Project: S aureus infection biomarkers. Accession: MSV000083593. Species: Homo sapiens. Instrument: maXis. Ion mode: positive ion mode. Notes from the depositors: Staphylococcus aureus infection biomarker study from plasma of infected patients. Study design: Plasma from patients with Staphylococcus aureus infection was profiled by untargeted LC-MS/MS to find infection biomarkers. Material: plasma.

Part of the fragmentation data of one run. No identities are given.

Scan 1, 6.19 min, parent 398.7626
Mz: [86.0955,124.9973,163.0137,166.0623,184.0722,198.9670,216.9749,233.0403,295.1912,313.2061,319.1940,320.1929,331.2081,337.2037,338.2105,340.2133,355.2201,357.2312]
h: [7,15,26,7,28,9,13,5,6,11,28,9,7,100,17,6,7,9]

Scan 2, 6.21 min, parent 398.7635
Mz: [124.9977,163.0110,181.0253,184.0728,216.9797,313.2004,319.1929,320.2044,331.2097,337.2044,338.2113,339.2209,341.1463]
h: [7,8,5,13,4,9,30,5,7,100,15,6,4]

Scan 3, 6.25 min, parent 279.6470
Mz: [104.1067,112.9902,118.9184,124.9983,136.9296,154.9402,162.9448,166.0627,172.9513,180.9563,181.0237,184.0740,190.9608,198.9651,216.9798,228.9771,240.1006,257.1045]
h: [8,14,8,34,10,17,21,15,23,20,11,100,24,14,39,12,7,9]

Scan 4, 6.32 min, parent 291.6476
Mz: [104.1066,112.9899,118.9194,124.9986,130.9995,136.9300,154.9394,162.9452,172.9506,180.9550,184.0725,190.9617,192.9569,198.9667,216.9777,228.9764,240.1008,274.9854]
h: [35,9,8,26,10,11,17,23,14,12,100,24,10,26,35,13,7,7]

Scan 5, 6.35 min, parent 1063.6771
Mz: [104.1059,184.0728,502.3305,520.3413,521.3443,522.3472,526.3306,542.3240,544.3415,545.3450,546.3474,1063.6775]
h: [20,44,5,100,25,4,4,5,97,27,4,21]

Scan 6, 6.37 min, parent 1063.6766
Mz: [104.1059,184.0728,483.2497,484.2531,502.3306,520.3402,521.3443,522.3447,526.3286,542.3233,543.3270,544.3414,545.3434,546.3474,1063.6763]
h: [35,63,19,5,8,100,27,5,4,34,11,98,26,6,10]

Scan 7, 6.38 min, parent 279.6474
Mz: [104.1058,112.9902,118.9198,124.9992,131.0006,136.9295,154.9386,162.9457,163.0184,172.9507,180.9527,184.0723,185.0816,190.9619,198.9680,210.9674,216.9766,228.9783]
h: [48,18,14,22,18,31,9,24,10,17,17,100,8,41,33,15,37,21]

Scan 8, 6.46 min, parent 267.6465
Mz: [86.0970,104.1042,118.9200,124.9993,135.9230,136.9283,145.1001,154.9410,162.9466,172.9525,180.9512,181.0352,184.0726,187.0289,190.9611,198.9730,216.9806,240.0967]
h: [12,28,12,24,9,23,6,32,25,48,12,6,100,6,47,10,29,15]

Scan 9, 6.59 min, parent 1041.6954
Mz: [104.1061,184.0732,478.3310,496.3421,497.3453,528.3470,546.3584,547.3614,548.3646,1041.6971]
h: [21,45,6,100,24,5,95,27,5,18]

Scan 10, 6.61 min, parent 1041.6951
Mz: [104.1061,184.0729,185.0760,459.2473,478.3311,485.2655,496.3418,497.3445,498.3456,518.3230,519.3321,522.3535,544.3402,545.3417,546.3575,547.3636,1041.6921]
h: [28,76,5,8,5,5,100,23,5,18,5,12,13,5,88,24,13]

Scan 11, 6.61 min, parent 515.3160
Mz: [86.0965,104.1060,146.9810,184.0728,198.9725,240.0983,313.2730,314.2759,334.9592,459.2498,460.2539,478.3308]
h: [7,44,23,11,6,4,31,5,5,100,5,14]

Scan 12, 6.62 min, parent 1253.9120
Mz: [104.1060,184.0730,185.0765,496.3420,497.3468,758.5757,759.5798,760.5872,1253.9213]
h: [4,100,5,42,10,30,12,4,7]

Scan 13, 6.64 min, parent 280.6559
Mz: [86.0963,98.9830,104.1083,125.0008,131.0012,136.9306,149.0205,154.9456,162.9452,172.9560,180.9607,181.0313,184.0742,190.9641,198.9697,216.9778,228.9815,240.1027]
h: [15,7,21,26,6,19,8,15,7,19,10,12,100,14,15,14,8,16]

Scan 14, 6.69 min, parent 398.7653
Mz: [125.0005,163.0156,165.0244,184.0749,283.2688,295.1950,313.2124,319.1965,320.2046,331.2187,337.2078,338.2136,339.2212,340.2206]
h: [6,16,5,14,6,4,6,37,5,8,100,19,6,4]

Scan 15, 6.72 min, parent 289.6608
Mz: [93.0686,104.1059,124.9984,140.9886,184.0747,188.9237,196.9279,206.9239,214.9420,223.9987,231.9296,237.9940,240.1002,252.9574,256.0047,257.9996,270.9672,272.9919]
h: [23,19,30,12,91,32,33,15,100,13,21,35,33,16,88,14,12,35]

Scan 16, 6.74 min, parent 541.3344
Mz: [104.1064,146.9819,184.0734,216.9772,240.1015,339.2224,339.2899,475.2179,485.2679,486.2716,504.2823,504.3486,505.3505]
h: [60,19,14,6,6,7,31,12,100,6,4,15,5]

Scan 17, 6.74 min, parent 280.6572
Mz: [104.1069,112.9901,125.0001,136.9311,149.0136,154.9425,162.9473,163.0161,172.9527,180.9580,184.0739,185.0774,190.9636,192.9585,198.9679,210.9691,216.9807,228.9801]
h: [39,21,18,22,10,24,20,12,23,11,100,8,34,11,26,8,36,17]

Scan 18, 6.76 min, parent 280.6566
Mz: [104.1060,112.9904,118.9189,124.9989,136.9274,149.0180,154.9440,162.9465,172.9515,180.9576,184.0735,185.0748,190.9636,192.9591,198.9695,210.9671,216.9804,228.9803]
h: [36,17,9,18,25,20,22,20,15,17,100,9,40,10,23,13,54,15]

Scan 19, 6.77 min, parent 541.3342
Mz: [104.1063,146.9819,184.0717,240.0990,339.2898,441.2429,475.2281,485.2672,486.2717,504.3469]
h: [47,19,18,6,24,6,5,100,6,6]

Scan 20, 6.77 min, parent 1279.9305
Mz: [104.1059,184.0738,185.0777,522.3588,523.3610,758.5759,759.5801,760.5821,1279.9318]
h: [5,100,6,38,10,27,13,4,9]

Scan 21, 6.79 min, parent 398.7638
Mz: [98.9851,124.9960,136.9948,163.0146,174.9892,184.0730,198.9688,216.9782,244.0977,313.2009,319.1948,320.2004,331.2148,337.2059,338.2104,339.2210,360.2229]
h: [6,5,5,30,5,19,6,7,5,6,36,9,9,100,22,7,4]

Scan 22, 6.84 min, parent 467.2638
Mz: [118.0999,175.1532,184.0720,189.1690,223.0586,290.1573,292.2989,293.3088,310.3044,337.2130,393.1885,409.1831,411.2011,421.2573,465.2498,467.2641]
h: [1,2,4,1,2,2,6,3,2,3,3,3,2,2,15,100]

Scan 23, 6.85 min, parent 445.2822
Mz: [121.0639,123.0793,141.0523,147.0468,149.0596,151.0754,167.0705,169.0497,169.0858,177.0560,193.0495,195.0651,196.0686,197.0808,213.0742,221.0441,223.0621,241.0707]
h: [16,15,17,8,36,26,41,37,14,11,18,100,14,13,7,19,53,14]

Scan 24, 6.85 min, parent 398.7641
Mz: [86.0961,124.9993,163.0154,184.0725,313.2079,319.1942,320.2058,331.2175,337.2063,338.2104,339.2168,355.2169]
h: [6,14,15,9,8,39,5,13,100,19,7,8]

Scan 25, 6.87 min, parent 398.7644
Mz: [86.0969,124.9973,163.0145,181.0273,184.0745,216.9799,295.1900,313.2051,319.1952,320.1996,331.2180,337.2052,338.2111,339.2146,355.2159]
h: [5,13,21,9,12,4,5,9,34,5,16,100,21,8,6]

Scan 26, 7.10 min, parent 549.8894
Mz: [104.1063,125.0017,146.9822,184.0729,258.0439,319.1960,320.2012,331.2131,337.2064,338.2124,341.3095,342.3047,419.2470,478.3297,479.3409,480.3401,488.2896,502.3306]
h: [15,9,15,39,8,30,10,7,100,29,12,10,16,93,14,9,10,25]

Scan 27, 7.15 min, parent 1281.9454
Mz: [184.0736,185.0778,524.3763,525.3788,758.5750,759.5823,760.5812,1281.9574]
h: [100,6,18,5,18,8,4,5]

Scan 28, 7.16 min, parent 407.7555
Mz: [86.0990,124.9985,130.9977,163.0170,172.9967,176.9840,184.0407,184.0735,184.9869,189.0041,191.0017,203.0222,225.0408,240.1075,262.2505,264.2701,333.1554,335.1737]
h: [12,35,9,44,9,14,9,100,10,19,12,14,9,10,13,16,10,22]

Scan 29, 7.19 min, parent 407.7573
Mz: [124.9997,157.0129,163.0148,164.9958,170.9933,174.9876,179.0414,181.0280,184.0737,185.0069,189.0063,191.0030,201.0007,225.0400,262.2546,264.2726,334.1678,335.1662]
h: [34,10,40,9,10,22,8,10,100,10,11,17,14,8,13,14,20,24]

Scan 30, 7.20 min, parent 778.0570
Mz: [86.0971,146.9817,184.0735,185.0796,465.2435,478.3319,479.3356,502.3347,503.3324,575.5091,576.5151,597.4888,598.4877,721.4816,722.4895]
h: [10,100,42,5,7,15,6,24,7,40,12,85,18,48,18]

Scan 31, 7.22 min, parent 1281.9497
Mz: [104.1065,184.0740,185.0774,524.3762,525.3802,758.5762,759.5815,760.5890,1281.9479]
h: [5,100,6,45,12,39,18,6,14]

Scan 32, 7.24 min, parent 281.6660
Mz: [86.0964,104.1060,112.9897,118.9233,125.0020,131.0052,136.9335,154.9416,162.9472,172.9525,180.9610,184.0743,190.9633,192.9593,198.9668,210.9695,216.9787,228.9749]
h: [17,73,10,10,11,10,20,13,18,28,11,100,24,16,22,13,56,15]

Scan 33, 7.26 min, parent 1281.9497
Mz: [104.1064,184.0741,185.0773,524.3766,525.3793,758.5786,759.5812,760.5878,1281.9504]
h: [5,100,5,49,13,42,18,7,17]

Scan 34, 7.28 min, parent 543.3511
Mz: [86.0954,104.1067,146.9814,184.0760,299.0643,341.3076,487.2841,488.2911,506.3691]
h: [4,42,19,14,10,24,100,5,9]

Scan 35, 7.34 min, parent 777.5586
Mz: [146.9825,184.0742,299.0664,465.2430,478.3324,479.3425,502.3371,503.3393,575.5073,576.5144,597.4937,598.4985,721.4849,722.4860]
h: [100,52,7,6,22,4,24,5,48,11,74,17,58,16]

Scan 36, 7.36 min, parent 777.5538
Mz: [86.0967,146.9818,184.0745,185.0790,239.2398,385.2749,443.2604,465.2448,478.3339,479.3360,502.3327,503.3366,575.5109,576.5125,597.4885,598.4962,721.4854,722.4867]
h: [5,100,60,4,10,4,5,4,21,4,27,6,39,13,76,19,55,11]

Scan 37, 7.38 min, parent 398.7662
Mz: [125.0020,163.0151,184.0740,216.9780,295.1990,311.2967,312.3023,313.2090,319.1994,320.2016,331.2196,337.2073,338.2122,339.2259,355.2197]
h: [8,17,15,5,5,100,14,6,24,4,9,80,14,5,6]

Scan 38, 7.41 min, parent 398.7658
Mz: [86.0987,124.9996,163.0155,181.0248,184.0722,216.9801,295.2011,311.2967,312.3008,313.2078,319.1966,320.1968,331.2174,337.2070,338.2109,339.2213,355.2242]
h: [6,19,22,7,15,6,4,67,9,6,32,8,11,100,22,7,8]

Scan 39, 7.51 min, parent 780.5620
Mz: [86.0965,146.9825,184.0746,465.2440,575.5102,576.5147,577.5240,597.4927,598.4949,599.5028,721.4877,722.4927,723.4987,780.5624]
h: [6,100,85,5,35,13,5,70,27,10,44,21,9,51]

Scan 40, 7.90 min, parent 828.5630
Mz: [133.0871,146.9818,147.0484,184.0750,513.2406,623.5117,624.5142,627.5441,645.4944,646.4963,647.5104,649.5203,769.4893,770.4934,771.4994,773.5172,828.5615]
h: [7,73,6,95,9,17,6,6,100,36,13,27,48,22,9,17,36]

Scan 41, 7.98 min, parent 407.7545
Mz: [125.0007,140.9902,142.9960,159.0121,163.0157,170.9959,174.9928,176.9975,181.0278,184.0741,185.0141,189.0075,191.0011,201.0092,215.0328,239.0591,334.1721,335.1709]
h: [24,11,11,9,43,12,14,10,22,100,29,27,14,13,10,10,22,11]

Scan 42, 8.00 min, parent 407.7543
Mz: [86.0960,124.9994,131.0019,157.0185,163.0153,167.0059,169.0024,169.0191,170.9952,174.9892,181.0285,184.0752,185.0102,185.0804,189.0058,225.0461,264.2706,334.1718]
h: [13,24,7,11,42,10,9,9,8,15,15,100,18,8,24,10,10,18]

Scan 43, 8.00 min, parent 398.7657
Mz: [124.9999,140.9837,151.0782,163.0144,169.0849,184.0744,185.0743,262.2513,264.2688,295.1960,313.2142,319.1956,321.2090,322.2101,331.2209,337.2068,338.2040,339.2232]
h: [11,8,7,25,10,37,7,8,8,6,9,38,13,8,13,100,18,17]

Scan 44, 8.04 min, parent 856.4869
Mz: [133.0882,145.0676,147.0471,148.0513,184.0756,189.0984,191.0753,192.0761,225.0413,235.0997,268.0060,283.9995,295.1085,305.9795,313.1135,478.3336,479.3380,585.3345]
h: [16,11,100,11,85,17,44,18,27,13,14,17,10,12,10,9,9,11]

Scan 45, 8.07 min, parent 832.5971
Mz: [146.9809,184.0735,185.0785,357.0738,649.5221,650.5266,773.5240,832.5950]
h: [13,100,7,4,11,5,7,6]

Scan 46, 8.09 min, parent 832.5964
Mz: [146.9827,184.0744,185.0770,649.5270,650.5283,773.5182,832.5948]
h: [15,100,5,13,6,5,9]

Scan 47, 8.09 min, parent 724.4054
Mz: [86.0981,133.0874,143.1086,145.0673,147.0471,147.1000,177.1129,184.0744,185.0786,189.0940,191.0771,191.1246,195.0524,225.0469,226.0438,235.1028,356.0746,453.2584]
h: [7,6,7,19,100,8,9,86,12,15,27,7,8,18,7,15,7,7]

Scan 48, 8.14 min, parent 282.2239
Mz: [97.0645,105.0761,106.0595,134.0975,135.1004,210.1269,210.8895,211.1380,215.8888,231.8998,233.8933,282.2238]
h: [4,4,6,100,12,11,6,25,4,7,4,75]

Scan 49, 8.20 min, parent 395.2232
Mz: [116.9774,131.0002,142.9998,145.0148,148.9608,157.0167,158.9944,170.9947,173.0100,174.9911,176.9886,177.0014,179.0023,185.0103,189.0056,191.0038,199.0298,203.0216]
h: [23,19,19,23,33,35,21,34,28,100,28,24,21,41,75,28,27,19]

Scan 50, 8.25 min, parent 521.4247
Mz: [93.0695,95.0863,102.0666,104.1069,109.1017,121.0993,137.1305,149.1316,161.0964,161.1301,163.1467,184.0743,203.1829,263.2060,319.2647,375.3656,443.3919,465.2560]
h: [8,15,10,26,9,12,7,9,8,9,8,100,9,7,7,8,7,8]

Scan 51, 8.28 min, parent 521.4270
Mz: [104.1055,149.0627,151.0707,167.0698,169.0489,169.0829,169.1059,184.0745,195.0692,196.0700,197.0817,223.0641,223.1354,241.0741,251.1283,252.1148,465.2385,467.2640]
h: [10,8,6,30,10,8,6,100,13,7,9,10,13,16,18,7,7,15]

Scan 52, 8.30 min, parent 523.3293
Mz: [104.1061,105.0682,124.9991,152.1150,184.0746,185.0748,465.2611,466.2543,467.2644,468.2686,521.2122,521.2606,521.3173,523.3294]
h: [1,1,1,1,9,2,1,1,6,2,1,1,10,100]

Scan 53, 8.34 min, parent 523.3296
Mz: [86.0959,104.1050,184.0739,185.0791,244.1381,465.2407,466.2545,467.2656,521.3137,523.3285]
h: [5,6,62,5,3,7,3,6,43,100]

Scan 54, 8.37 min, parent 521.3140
Mz: [104.1054,119.0853,151.0763,169.0482,175.1499,179.0409,184.0730,195.0642,213.0734,223.0563,241.0697,243.1789,409.1803,465.2527,466.2586,467.2589,519.2787,521.3135]
h: [9,4,3,4,3,4,61,6,4,6,5,4,5,21,4,5,3,100]

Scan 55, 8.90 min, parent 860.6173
Mz: [133.0873,146.9799,147.0494,184.0744,191.0786,250.2523,262.2532,263.2561,264.2663,268.0012,280.2665,284.0040,488.4854,500.4900,501.4875,518.4965,519.5029,842.6151]
h: [4,5,9,45,5,11,100,24,7,5,13,6,5,13,4,38,11,5]

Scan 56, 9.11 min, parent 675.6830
Mz: [184.0736,185.0768,303.3056,321.3181,338.3425,339.3493]
h: [100,6,7,12,31,6]

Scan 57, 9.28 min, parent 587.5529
Mz: [104.1054,184.0714,553.4578,558.0248,584.2626,587.5512]
h: [1,3,1,2,1,100]

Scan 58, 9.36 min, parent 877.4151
Mz: [145.0674,147.0477,184.0735,185.0779,305.9837]
h: [6,21,100,6,7]

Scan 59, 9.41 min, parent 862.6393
Mz: [146.9812,147.0474,177.1157,184.0755,191.0750,252.2714,264.2171,264.2709,265.2705,282.2812,283.2822,502.4957,503.5037,520.4181,520.5106,521.5138,603.5488,845.6396]
h: [4,15,7,53,7,15,5,100,15,20,6,10,5,4,40,13,4,5]

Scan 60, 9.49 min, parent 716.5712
Mz: [184.0721,252.2699,264.2685,265.2705,282.2800,518.4980,536.5073]
h: [100,12,68,9,12,12,7]

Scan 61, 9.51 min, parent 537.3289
Mz: [253.0432,254.0465,256.2618,264.2663,281.2979,282.2794,283.2853,299.2775,299.3098,309.1087,310.1041,311.1127,327.1179,365.1675,366.1683,421.2273,499.2324,499.2693]
h: [77,8,4,6,8,56,13,4,9,100,16,10,8,67,13,10,5,13]

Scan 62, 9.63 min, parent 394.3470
Mz: [134.0956,149.0204,150.0235,174.9839,184.0736,236.2396,264.2721,322.2513,323.2542,394.3485]
h: [13,2,2,1,6,3,2,2,4,100]

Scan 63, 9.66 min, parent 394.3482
Mz: [86.0977,134.0951,150.0321,184.0723,236.2397,262.2509,264.2680,323.2679,355.2497,394.3496]
h: [3,28,5,21,4,6,3,5,4,100]

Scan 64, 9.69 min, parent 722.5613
Mz: [184.0729,722.5557]
h: [100,47]

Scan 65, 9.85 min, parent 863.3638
Mz: [133.0842,145.0665,147.0460,177.1109,184.0722,189.0860,191.0720,195.0502,225.0269,233.1192,239.0940,264.2643,284.0053,299.0596,603.5445,623.4895,806.5555,863.3633]
h: [8,5,11,4,13,4,5,5,4,4,4,3,6,8,3,4,6,100]

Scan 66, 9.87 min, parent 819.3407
Mz: [147.0468,184.0733,185.0773,819.3427]
h: [5,100,9,27]

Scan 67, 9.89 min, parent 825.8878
Mz: [144.0753,146.9793,147.0465,177.1143,184.0734,185.0764,189.0950,225.0461,239.0992,295.0924,771.5038,821.3869,825.8874]
h: [5,4,22,9,100,8,12,5,4,4,4,4,26]

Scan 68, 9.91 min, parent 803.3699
Mz: [146.9813,147.0466,184.0737,185.0756,189.0960,225.0433,601.5267,621.4879,623.4958,745.4747,747.5049,803.3705]
h: [24,14,100,5,5,5,7,8,11,5,11,19]

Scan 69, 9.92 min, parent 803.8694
Mz: [145.0708,146.9802,147.0471,184.0727,191.0694,621.4905,623.5034,747.4954,803.8666]
h: [5,16,12,100,5,9,13,7,8]

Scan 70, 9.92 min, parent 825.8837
Mz: [117.0919,133.0830,145.0690,146.9811,147.0471,167.0521,177.1147,184.0727,185.0804,189.0861,190.0948,265.1638,479.2203,481.2639,525.2988,775.3676,823.5576,825.8738]
h: [4,9,14,6,29,5,4,100,8,6,6,4,4,7,6,5,5,22]

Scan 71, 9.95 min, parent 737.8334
Mz: [147.0488,149.0426,184.0751,185.0779,453.3403,734.5544,737.8279]
h: [6,5,100,14,5,7,13]

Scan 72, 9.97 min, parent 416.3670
Mz: [150.0658,151.0750,152.0809,177.0924,191.1089,205.1216,416.3635]
h: [19,100,16,6,24,5,17]

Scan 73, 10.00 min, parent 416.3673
Mz: [150.0654,151.0740,152.0798,177.0878,191.1055,416.3678]
h: [26,100,13,7,25,18]

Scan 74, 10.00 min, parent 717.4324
Mz: [151.1091,184.0733,264.2641,441.2274,497.2821,498.2812,499.2913,577.5116,643.1910,714.4565,715.0790,715.3093,717.4277]
h: [9,100,7,6,78,21,7,6,5,6,6,13,8]
